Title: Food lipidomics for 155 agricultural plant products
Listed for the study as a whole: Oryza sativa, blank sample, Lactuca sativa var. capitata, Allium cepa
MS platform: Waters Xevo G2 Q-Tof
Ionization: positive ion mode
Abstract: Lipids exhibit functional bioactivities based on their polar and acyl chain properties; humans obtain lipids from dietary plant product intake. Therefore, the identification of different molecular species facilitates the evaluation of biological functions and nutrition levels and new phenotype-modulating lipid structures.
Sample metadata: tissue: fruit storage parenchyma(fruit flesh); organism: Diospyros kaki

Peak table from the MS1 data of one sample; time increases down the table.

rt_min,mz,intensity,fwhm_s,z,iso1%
9.65,533.409,2.6e2,4,-,-
9.66,125.108,5.6e2,2,-,-
9.66,392.285,3.4e2,3,-,-
9.66,217.110,2.4e2,2,-,-
9.67,535.436,3.9e2,1,-,-
9.67,824.780,3.6e2,2,-,-
9.67,279.158,3.3e2,3,-,-
9.67,137.109,3.1e2,2,-,-
9.67,427.369,6.0e2,2,-,-
9.67,167.028,3.3e2,2,-,-
9.68,125.104,4.4e2,2,-,-
9.68,151.125,4.4e2,3,-,-
9.68,1015.813,2.6e2,2,-,-
9.68,219.172,2.4e2,3,-,-
9.68,171.129,2.3e2,2,-,-
9.69,635.580,5.4e2,2,-,-
9.69,791.665,3.4e2,2,-,-
9.70,142.121,3.1e2,3,-,-
9.70,301.214,4.2e2,2,-,-
9.70,957.882,2.7e2,2,-,-
9.70,128.111,3.9e2,2,-,-
9.71,188.961,6.6e2,3,-,-
9.71,167.034,4.6e2,2,-,-
9.71,129.103,3.5e2,3,-,-
9.71,139.117,3.6e2,2,-,-
9.71,125.109,3.2e2,2,-,-
9.72,765.655,3.3e2,3,-,-
9.72,129.099,4.0e2,1,-,-
9.72,137.106,3.5e2,3,-,-
9.72,279.162,3.2e2,4,-,-
9.73,407.370,5.1e2,3,-,-
9.73,636.595,4.6e2,1,-,-
9.73,151.123,3.9e2,3,-,-
9.73,792.669,3.0e2,3,-,-
9.73,635.570,7.8e2,2,1,57
9.73,764.672,2.9e2,2,-,-
9.73,1031.844,2.4e2,2,-,-
9.74,777.620,3.4e2,4,1,68
9.74,235.164,2.3e2,2,-,-
9.74,880.836,4.9e2,3,1,52
9.74,1031.823,2.8e2,2,-,-
9.74,533.422,2.4e2,1,-,-
9.75,427.387,3.8e2,4,-,-
9.75,207.158,3.4e2,4,-,-
9.75,142.123,2.8e2,2,-,-
9.75,791.662,5.1e2,5,-,-
9.75,167.037,4.2e2,3,-,-
9.75,1005.818,3.4e2,2,-,-
9.75,1015.812,2.5e2,2,-,-
9.76,906.817,4.9e2,3,-,-
9.76,111.090,4.0e2,11,-,-
9.76,241.206,2.7e2,3,-,-
9.76,129.102,3.4e2,2,-,-
9.76,183.141,3.1e2,3,-,-
9.76,301.215,4.0e2,2,-,-
9.77,190.959,7.6e2,7,-,-
9.77,661.584,6.9e2,5,-,-
9.77,207.162,3.5e2,2,-,-
9.77,139.125,3.3e2,11,-,-
9.77,977.820,3.3e2,1,-,-
9.77,114.092,2.8e2,3,-,-
9.77,155.119,2.7e2,1,-,-
9.77,1004.813,2.7e2,2,-,-
9.77,880.821,2.6e2,3,-,-
9.77,948.864,2.4e2,1,-,-
9.78,170.132,7.0e2,3,-,-
9.78,907.865,3.1e2,2,-,-
9.78,137.108,4.0e2,2,-,-
9.79,450.357,6.2e2,2,-,-
9.79,933.888,2.8e2,2,-,-
9.79,1006.865,2.3e2,3,-,-
9.79,171.148,5.2e2,3,-,-
9.79,279.092,2.6e2,3,-,-
9.80,790.657,8.2e2,5,-,-
9.80,906.876,3.6e2,2,-,-
9.80,137.104,2.3e2,2,-,-
9.80,932.860,4.8e2,4,-,-
9.80,392.290,3.8e2,3,-,-
9.80,197.166,3.2e2,2,-,-
9.80,251.182,2.9e2,2,-,-
9.82,764.648,5.0e2,4,-,-
9.82,428.383,2.4e2,4,-,-
9.82,947.884,2.3e2,5,-,-
9.83,1031.858,4.7e2,1,-,-
9.83,167.032,4.4e2,5,-,-
9.83,1030.838,3.4e2,2,-,-
9.83,338.342,3.4e2,6,-,-
9.84,450.366,3.2e2,4,-,-
9.84,139.122,3.1e2,2,-,-
9.85,763.604,6.2e2,2,-,-
9.85,777.633,3.8e2,1,-,-
9.85,125.103,2.8e2,4,-,-
9.85,1004.811,6.2e2,3,-,-
9.85,207.164,2.4e2,4,-,-
9.85,128.107,5.1e2,3,-,-
9.85,151.123,3.4e2,5,-,-
9.86,139.125,7.5e2,1,-,-
9.86,1005.802,7.0e2,2,1,61
9.86,778.624,2.4e2,3,-,-
9.86,1005.829,8.1e2,5,-,-
9.87,1031.833,6.1e2,5,-,-
9.87,155.122,3.5e2,2,-,-
9.87,738.702,2.8e2,1,-,-
9.87,398.374,7.1e2,3,-,-
9.87,139.119,3.6e2,4,-,-
9.87,789.614,3.4e2,3,-,-
9.87,327.080,2.5e2,3,-,-
9.88,1030.839,4.1e2,3,-,-
9.88,241.204,2.9e2,2,-,-
9.88,1004.825,4.2e2,2,-,-
9.88,251.178,3.1e2,2,-,-
9.89,183.149,6.5e2,9,-,-
9.89,279.153,3.3e2,4,-,-
9.89,129.103,3.3e2,3,-,-
9.89,761.613,2.8e2,2,-,-
9.90,1033.859,2.7e2,2,-,-
9.90,1015.794,2.6e2,1,-,-
9.91,398.389,6.4e2,3,-,-
9.91,190.956,7.6e2,4,-,-
9.91,392.285,5.3e2,1,-,-
9.91,155.113,4.2e2,2,-,-
9.91,125.106,3.9e2,17,-,-
9.91,788.658,5.6e2,4,-,-
9.91,111.093,4.6e2,2,-,-
9.91,170.155,3.0e2,1,-,-
9.92,171.145,5.2e2,5,-,-
9.92,738.704,3.6e2,2,-,-
9.92,1376.306,2.3e2,4,-,-
9.92,697.678,3.5e2,3,-,-
9.93,279.161,2.8e2,2,-,-
9.93,697.653,3.9e2,2,-,-
9.93,739.718,2.7e2,3,-,-
9.93,155.117,2.6e2,3,-,-
9.95,111.091,3.8e2,2,-,-
9.95,1018.839,2.3e2,2,-,-
9.95,696.644,8.1e2,2,-,-
9.95,1058.841,3.3e2,3,-,-
9.95,427.366,3.5e2,2,-,-
9.96,696.653,6.1e2,2,-,-
9.97,188.961,6.2e2,2,-,-
9.97,114.093,3.2e2,3,-,-
9.97,789.641,3.9e2,3,-,-
9.97,791.655,2.5e2,3,-,-
9.98,167.030,4.8e2,2,-,-
9.98,142.120,3.5e2,2,-,-
9.98,696.680,2.8e2,2,-,-
9.98,427.379,5.6e2,2,-,-
9.98,763.636,3.9e2,2,-,-
9.98,111.089,4.2e2,2,-,-
9.99,777.606,4.6e2,2,-,-
10.00,1030.837,7.1e2,5,-,-
10.00,111.093,4.6e2,5,-,-
10.00,279.153,3.4e2,3,-,-
10.00,151.125,2.8e2,2,-,-
10.00,777.633,2.3e2,3,-,-
10.00,450.358,2.3e2,2,-,-
10.00,763.624,4.9e2,2,-,-
10.01,790.656,3.4e2,2,-,-
10.01,181.130,2.8e2,2,-,-
10.01,199.169,2.3e2,2,-,-
10.01,1057.863,3.3e2,3,-,-
10.01,207.160,2.8e2,1,-,-
10.01,838.785,2.4e2,3,-,-
10.02,151.121,5.4e2,4,-,-
10.02,111.090,3.6e2,3,-,-
10.03,1030.860,4.1e2,2,-,-
10.03,338.343,3.0e2,5,-,-
10.03,153.122,2.6e2,2,-,-
10.04,151.115,4.1e2,2,-,-
10.04,114.089,4.1e2,1,-,-
10.04,129.096,3.8e2,3,-,-
10.04,1056.857,2.4e2,3,-,-
10.04,171.148,4.7e2,3,-,-
10.05,788.650,4.5e2,5,-,-
10.05,199.165,3.4e2,4,-,-
10.05,824.756,2.5e2,4,-,-
10.05,920.863,2.4e2,3,1,50
10.05,392.276,2.3e2,4,-,-
10.05,1033.837,4.7e2,2,-,-
10.05,392.292,3.0e2,2,-,-
10.06,155.113,3.9e2,2,-,-
10.06,1057.851,3.5e2,4,-,-
10.06,803.645,3.2e2,2,-,-
10.06,1030.844,7.8e2,4,-,-
10.06,301.213,3.7e2,2,-,-
10.06,1063.885,2.8e2,2,-,-
10.06,181.123,2.6e2,2,-,-
10.06,209.080,2.4e2,1,-,-
10.07,1030.783,4.9e2,3,-,-
10.07,1033.848,4.7e2,4,-,-
10.07,427.374,7.0e2,3,-,-
10.07,762.624,6.3e2,2,-,-
10.08,1018.836,2.7e2,3,-,-
10.08,190.960,7.1e2,3,-,-
10.08,188.960,6.7e2,1,-,-
10.08,183.154,3.6e2,2,-,-
10.08,777.619,2.3e2,2,-,-
10.09,1017.825,4.7e2,4,-,-
10.09,763.633,2.8e2,3,-,-
10.09,171.146,4.2e2,2,-,-
